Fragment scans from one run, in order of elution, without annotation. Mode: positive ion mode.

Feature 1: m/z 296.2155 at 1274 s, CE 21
DOMINANT (over 25%): 207.186 / 296.215 | INTERMEDIATE (5 to 25%): 125.107 | MINOR (up to 5%): 90.977

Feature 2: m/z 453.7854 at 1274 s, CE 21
DOMINANT (over 25%): 60.081 / 280.869 / 318.792 / 363.790 / 408.787 / 426.797 / 453.781 | INTERMEDIATE (5 to 25%): 70.927 / 83.981 / 125.872 / 141.172 / 311.155 / 313.100

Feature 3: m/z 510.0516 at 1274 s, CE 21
DOMINANT (over 25%): 66.961 / 102.128 / 158.964 / 218.275 / 235.235 / 445.049

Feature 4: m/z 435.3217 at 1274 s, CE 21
DOMINANT (over 25%): 435.326 | INTERMEDIATE (5 to 25%): 100.104 / 117.846 / 175.864

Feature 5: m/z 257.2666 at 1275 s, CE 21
DOMINANT (over 25%): 257.267 | MINOR (up to 5%): 74.100 / 193.957 / 194.009 / 195.013 / 196.005 / 204.008 / 223.865

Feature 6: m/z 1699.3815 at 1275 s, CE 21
DOMINANT (over 25%): 184.319 / 221.815 / 265.735 / 273.521 / 283.208 / 393.900 / 735.143

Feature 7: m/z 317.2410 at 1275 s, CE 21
DOMINANT (over 25%): 102.128 | INTERMEDIATE (5 to 25%): 91.502 / 176.631 / 222.641

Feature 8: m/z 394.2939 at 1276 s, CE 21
DOMINANT (over 25%): 71.086 / 150.027 / 151.027 / 209.117 / 218.091 / 263.887 / 367.747 | INTERMEDIATE (5 to 25%): 76.909

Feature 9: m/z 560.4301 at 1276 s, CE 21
DOMINANT (over 25%): 170.154 / 177.122 / 181.883 / 194.092 / 229.126 / 283.022 / 291.033 / 301.026 / 524.867

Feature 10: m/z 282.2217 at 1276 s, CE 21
DOMINANT (over 25%): 282.222 | INTERMEDIATE (5 to 25%): 202.090 | MINOR (up to 5%): 82.878 / 83.038 / 174.893

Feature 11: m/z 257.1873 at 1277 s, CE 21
DOMINANT (over 25%): 257.187 | MINOR (up to 5%): 117.968 / 130.982 / 194.009 / 195.013 / 254.997

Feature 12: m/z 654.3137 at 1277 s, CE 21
DOMINANT (over 25%): 88.112 / 158.964 | INTERMEDIATE (5 to 25%): 72.875 / 84.062 / 89.115 / 170.081 / 212.785 / 426.341 / 524.925

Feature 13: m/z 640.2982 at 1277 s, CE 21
DOMINANT (over 25%): 102.127 | INTERMEDIATE (5 to 25%): 103.131 / 193.172 / 202.090

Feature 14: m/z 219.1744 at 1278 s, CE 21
DOMINANT (over 25%): 219.174 | MINOR (up to 5%): 51.954 / 86.942

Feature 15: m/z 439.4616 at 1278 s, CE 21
DOMINANT (over 25%): 59.073 / 76.839 / 85.438 / 103.372 / 107.967 / 128.126 / 158.773

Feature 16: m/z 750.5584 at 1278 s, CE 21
DOMINANT (over 25%): 88.112 / 750.558

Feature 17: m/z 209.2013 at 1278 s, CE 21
DOMINANT (over 25%): 209.201 | MINOR (up to 5%): 149.023

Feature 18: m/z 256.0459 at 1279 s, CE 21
DOMINANT (over 25%): 194.009 / 256.046 | INTERMEDIATE (5 to 25%): 88.076 / 157.079

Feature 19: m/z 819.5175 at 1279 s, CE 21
DOMINANT (over 25%): 95.998 / 120.895 / 166.819 / 210.244 / 293.696

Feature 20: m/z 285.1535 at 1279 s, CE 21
DOMINANT (over 25%): 116.966 / 159.013 / 201.060 / 243.107 / 285.154 | INTERMEDIATE (5 to 25%): 63.975 / 65.008 / 132.131 / 160.972 / 241.091

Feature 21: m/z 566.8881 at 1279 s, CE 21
DOMINANT (over 25%): 86.043 / 148.937 / 158.964 / 282.279 / 282.298 / 283.283 / 299.305 / 300.309 / 309.326 / 310.310 / 310.331 / 311.314 / 328.341 / 430.912

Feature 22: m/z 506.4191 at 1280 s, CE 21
DOMINANT (over 25%): 102.128 / 116.107 / 117.853 / 132.912 / 156.831 / 322.289 / 380.792 / 391.168 / 398.835

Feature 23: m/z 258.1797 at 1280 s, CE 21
DOMINANT (over 25%): 258.179 | INTERMEDIATE (5 to 25%): 196.005 | MINOR (up to 5%): 61.010 / 129.861 / 206.799 / 207.176

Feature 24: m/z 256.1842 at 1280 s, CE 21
DOMINANT (over 25%): 256.184 | MINOR (up to 5%): 125.107 / 194.009

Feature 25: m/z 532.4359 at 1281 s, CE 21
DOMINANT (over 25%): 57.006 / 59.953 / 91.011 / 142.123 / 199.128

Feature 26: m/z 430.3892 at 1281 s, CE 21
DOMINANT (over 25%): 158.964 | INTERMEDIATE (5 to 25%): 60.081 / 64.978 / 67.059 / 73.047 / 153.129 / 190.217 / 194.068 / 270.296 / 311.294

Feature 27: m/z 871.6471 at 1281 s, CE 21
DOMINANT (over 25%): 209.201 | INTERMEDIATE (5 to 25%): 103.122 / 118.977 / 135.129 / 137.136 / 871.638

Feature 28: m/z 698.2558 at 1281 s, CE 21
DOMINANT (over 25%): 102.128 / 221.084 / 239.095 / 295.103 / 369.120 / 698.256 | INTERMEDIATE (5 to 25%): 199.018 / 414.228

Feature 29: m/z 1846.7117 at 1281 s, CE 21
DOMINANT (over 25%): 150.819 / 151.550 / 169.382 / 174.270 / 175.024 / 274.278 / 319.015 / 378.433 / 468.882 / 552.147 / 613.850 / 865.995 / 1087.464 / 1551.583

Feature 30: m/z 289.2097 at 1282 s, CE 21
DOMINANT (over 25%): 88.112 | INTERMEDIATE (5 to 25%): 78.072 / 106.858 / 112.111 / 156.915

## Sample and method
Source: Homo sapiens; human cytomegalovirus
MS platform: Thermo Orbitrap Exploris 240
Preparation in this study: Cells scraped in cold 50% methanol, two chloroform extractions, dried under nitrogen, resuspended in chloroform:methanol:isopropanol 1:1:1. Reversed-phase Kinetex C18 LC, Orbitrap Exploris 240, positive mode.
Method: positive mode, reversed phase C18
Strain: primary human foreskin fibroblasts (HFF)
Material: cultured primary fibroblast cells
Time: 72 hours post infection
Treatment: HCMV infection with vehicle (water)
Data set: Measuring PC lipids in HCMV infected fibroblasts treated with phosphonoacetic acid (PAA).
